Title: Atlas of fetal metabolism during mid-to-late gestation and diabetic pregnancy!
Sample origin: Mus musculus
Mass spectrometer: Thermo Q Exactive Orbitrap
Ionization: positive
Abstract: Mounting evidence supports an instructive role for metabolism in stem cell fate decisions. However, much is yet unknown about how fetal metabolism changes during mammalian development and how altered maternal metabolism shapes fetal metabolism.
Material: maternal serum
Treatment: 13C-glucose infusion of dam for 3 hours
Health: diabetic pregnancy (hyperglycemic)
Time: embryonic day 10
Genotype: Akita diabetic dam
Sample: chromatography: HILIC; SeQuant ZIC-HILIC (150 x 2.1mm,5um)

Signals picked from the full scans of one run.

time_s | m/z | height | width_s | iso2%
341 | 482.153 | 8.2e4 | 25 | -
341 | 187.107 | 4.8e4 | 31 | -
341 | 147.047 | 4.3e4 | 22 | -
341 | 404.984 | 4.0e4 | 28 | -
341 | 84.081 | 3.8e4 | 32 | -
341 | 352.169 | 3.8e4 | 16 | -
341 | 170.033 | 3.7e4 | 31 | -
341 | 130.070 | 3.5e4 | 22 | -
341 | 170.084 | 3.3e4 | 16 | -
341 | 116.143 | 3.0e4 | 22 | -
341 | 196.063 | 2.8e4 | 22 | -
341 | 191.110 | 2.7e4 | 69 | -
341 | 188.102 | 2.4e4 | 41 | -
341 | 923.907 | 2.1e4 | 25 | -
341 | 467.041 | 2.1e4 | 16 | -
341 | 100.039 | 2.0e4 | 22 | -
341 | 266.073 | 1.9e4 | 25 | -
341 | 326.010 | 1.9e4 | 13 | -
344 | 116.037 | 2.3e5 | 13 | -
344 | 267.058 | 1.3e5 | 19 | -
344 | 194.102 | 1.3e5 | 41 | -
344 | 240.108 | 1.1e5 | 26 | -
344 | 118.104 | 9.5e4 | 31 | -
344 | 162.021 | 7.7e4 | 76 | -
344 | 117.067 | 7.7e4 | 16 | -
344 | 172.036 | 4.4e4 | 29 | -
344 | 923.463 | 3.8e4 | 22 | -
344 | 245.149 | 3.2e4 | 22 | -
344 | 170.117 | 3.2e4 | 22 | -
344 | 456.101 | 2.8e4 | 19 | -
344 | 170.153 | 2.2e4 | 28 | -
344 | 334.184 | 2.1e4 | 22 | -
344 | 235.092 | 1.8e4 | 22 | -
347 | 270.073 | 5.4e4 | 16 | -
347 | 180.032 | 4.0e4 | 70 | -
347 | 162.050 | 3.8e4 | 16 | -
347 | 176.992 | 3.4e4 | 19 | -
347 | 276.125 | 2.7e4 | 26 | -
347 | 252.143 | 2.2e4 | 60 | -
351 | 116.105 | 3.0e5 | 13 | -
351 | 116.088 | 1.7e5 | 16 | -
351 | 250.139 | 9.7e4 | 16 | -
351 | 337.159 | 4.5e4 | 32 | -
351 | 696.051 | 2.0e4 | 13 | -
351 | 133.097 | 1.4e4 | 13 | -
354 | 160.096 | 2.6e5 | 35 | -
354 | 116.062 | 1.7e5 | 19 | -
354 | 224.112 | 1.3e5 | 67 | -
354 | 230.132 | 8.6e4 | 29 | -
354 | 173.091 | 8.3e4 | 38 | -
354 | 354.201 | 8.0e4 | 26 | -
354 | 227.138 | 4.7e4 | 19 | -
354 | 382.124 | 3.8e4 | 16 | -
354 | 225.115 | 3.6e4 | 29 | -
354 | 873.527 | 3.4e4 | 16 | -
354 | 212.075 | 3.3e4 | 56 | -
354 | 236.148 | 2.9e4 | 22 | -
354 | 226.118 | 2.5e4 | 19 | -
354 | 219.122 | 2.4e4 | 22 | -
354 | 245.123 | 1.9e4 | 16 | -
354 | 227.122 | 1.8e4 | 22 | -
354 | 277.198 | 1.6e4 | 19 | -
354 | 201.111 | 1.4e4 | 19 | -
357 | 731.236 | 1.5e5 | 23 | -
357 | 211.104 | 1.1e5 | 23 | -
357 | 160.034 | 5.8e4 | 19 | -
357 | 968.805 | 5.8e4 | 29 | -
357 | 90.092 | 3.3e4 | 55 | -
357 | 214.118 | 2.6e4 | 22 | -
357 | 246.094 | 2.5e4 | 13 | -
357 | 434.332 | 2.5e4 | 86 | -
357 | 288.154 | 1.7e4 | 16 | -
360 | 116.074 | 3.3e5 | 26 | -
360 | 138.052 | 2.4e5 | 19 | -
360 | 116.079 | 2.2e5 | 16 | -
360 | 116.065 | 1.9e5 | 32 | -
360 | 116.076 | 1.7e5 | 23 | -
360 | 117.076 | 1.1e5 | 19 | -
360 | 286.175 | 7.7e4 | 29 | -
360 | 219.133 | 6.2e4 | 32 | -
360 | 968.582 | 5.6e4 | 26 | -
360 | 187.143 | 5.1e4 | 23 | -
360 | 972.478 | 4.6e4 | 36 | -
360 | 309.146 | 4.0e4 | 23 | -
360 | 876.133 | 3.7e4 | 32 | -
360 | 968.920 | 3.4e4 | 26 | -
360 | 154.026 | 3.2e4 | 16 | -
360 | 748.226 | 3.2e4 | 26 | -
360 | 255.133 | 2.9e4 | 16 | -
360 | 498.278 | 2.1e4 | 13 | -
360 | 178.035 | 1.5e4 | 26 | -
363 | 229.154 | 1.7e5 | 23 | -
363 | 970.475 | 1.3e5 | 32 | -
363 | 149.023 | 1.1e5 | 451 | -
363 | 297.143 | 7.4e4 | 23 | -
363 | 290.158 | 6.9e4 | 19 | -
363 | 873.627 | 6.2e4 | 26 | -
363 | 876.534 | 5.9e4 | 19 | -
363 | 209.068 | 4.5e4 | 39 | -
363 | 970.141 | 4.5e4 | 45 | -
